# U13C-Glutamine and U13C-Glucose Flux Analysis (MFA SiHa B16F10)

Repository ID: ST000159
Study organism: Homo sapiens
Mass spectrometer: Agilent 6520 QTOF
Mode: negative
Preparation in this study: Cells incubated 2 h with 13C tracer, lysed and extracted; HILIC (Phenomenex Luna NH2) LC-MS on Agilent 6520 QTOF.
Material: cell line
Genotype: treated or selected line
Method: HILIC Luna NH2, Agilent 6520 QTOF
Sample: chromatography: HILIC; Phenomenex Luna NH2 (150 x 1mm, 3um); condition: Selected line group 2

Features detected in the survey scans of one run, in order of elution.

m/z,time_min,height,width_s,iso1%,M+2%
350.868,26.52,1.6e3,8,-,-
273.885,26.52,1.2e3,67,-,-
176.978,26.53,1.8e3,39,-,-
319.888,26.53,1.4e3,60,-,-
416.873,26.55,3.5e3,253,32,-
596.803,26.55,2.1e3,9,-,-
413.861,26.58,3.9e3,9,-,-
195.911,26.58,2.1e3,9,-,-
640.777,26.58,1.4e3,9,-,-
392.849,26.58,1.3e3,30,-,-
455.835,26.60,3.5e3,253,-,-
317.892,26.60,1.5e3,56,-,-
276.928,26.60,1.3e3,17,-,-
168.964,26.60,1.3e3,54,-,-
700.799,26.60,1.2e3,15,-,-
477.840,26.62,3.2e3,245,-,-
380.904,26.62,2.8e3,89,-,-
176.922,26.62,2.4e3,6,-,-
596.811,26.62,2.2e3,9,-,-
295.892,26.62,1.3e3,8,-,-
434.972,26.62,1.3e3,28,-,-
132.938,26.62,1.3e3,8,-,-
708.777,26.62,1.1e3,15,-,-
270.882,26.63,2.5e3,41,-,-
691.972,26.65,1.2e3,7,-,-
1030.012,26.67,4.0e3,4,-,-
141.016,26.67,3.2e3,4,-,-
283.265,26.67,3.1e3,4,-,-
1033.985,26.67,2.7e3,3,-,-
276.881,26.67,2.0e3,44,-,-
605.999,26.67,1.4e3,6,-,-
195.907,26.68,2.5e3,15,-,-
275.879,26.68,1.8e3,10,-,-
295.889,26.68,1.4e3,58,-,-
273.881,26.68,1.2e3,18,-,-
595.786,26.70,2.1e3,13,-,-
436.970,26.70,2.0e3,129,-,-
233.045,26.70,2.0e3,46,-,-
449.292,26.70,1.3e3,17,-,-
306.076,26.72,4.0e3,16,22,27
177.040,26.72,1.6e3,21,-,-
350.862,26.72,1.6e3,15,-,-
319.887,26.73,1.4e3,16,-,-
275.881,26.75,1.6e3,24,-,-
516.798,26.75,1.4e3,10,-,-
311.901,26.77,4.2e3,239,-,-
214.914,26.78,3.9e3,203,-,-
413.874,26.78,3.0e3,8,-,-
413.825,26.78,2.9e3,10,-,-
192.906,26.78,2.1e3,60,-,-
275.106,26.78,1.7e3,34,-,-
285.095,26.78,1.3e3,24,-,-
353.858,26.80,3.6e3,283,-,-
195.911,26.80,2.1e3,13,-,-
264.008,26.80,1.3e3,15,-,-
195.936,26.82,1.4e3,9,-,-
350.866,26.83,1.3e3,8,-,-
208.935,26.85,2.0e3,44,-,-
332.885,26.85,1.5e3,17,-,-
196.907,26.87,3.9e3,62,-,-
354.856,26.87,3.3e3,291,26,-
314.880,26.87,1.9e3,20,-,-
288.912,26.90,1.2e3,24,-,-
285.098,26.92,1.6e3,4,-,-
150.937,26.93,1.4e3,113,-,-
393.154,26.95,1.1e3,28,-,-
592.326,26.95,1.1e3,39,-,-
574.314,26.97,1.1e3,8,-,-
318.151,26.98,1.3e3,15,-,-
435.269,26.98,1.2e3,16,-,-
474.286,26.98,1.1e3,25,-,-
285.047,27.02,2.7e3,44,-,-
669.368,27.02,1.1e3,29,-,-
345.014,27.03,1.3e3,32,-,-
268.155,27.05,1.9e3,29,-,-
685.373,27.05,1.3e3,5,63,-
701.382,27.07,1.4e3,31,72,-
423.273,27.07,1.3e3,47,-,-
416.269,27.08,3.1e3,71,-,-
175.957,27.08,1.1e3,50,-,-
293.177,27.10,2.1e3,20,-,-
176.929,27.10,1.9e3,19,-,-
233.046,27.10,1.6e3,13,-,-
445.288,27.10,1.3e3,7,-,-
617.355,27.12,1.7e3,29,-,-
361.191,27.12,1.6e3,35,-,-
700.386,27.12,1.2e3,38,-,-
404.233,27.13,1.5e3,26,-,-
717.386,27.13,1.2e3,20,56,-
312.987,27.15,2.6e3,67,-,-
607.381,27.15,2.4e3,38,-,-
255.236,27.15,1.3e3,10,-,-
675.371,27.15,1.1e3,21,-,-
643.363,27.17,2.1e3,50,-,-
432.264,27.17,2.1e3,67,-,-
315.254,27.17,2.1e3,18,-,-
699.385,27.17,2.0e3,36,-,-
434.290,27.17,1.5e3,19,-,-
659.358,27.17,1.3e3,31,-,-
408.991,27.17,1.3e3,18,-,-
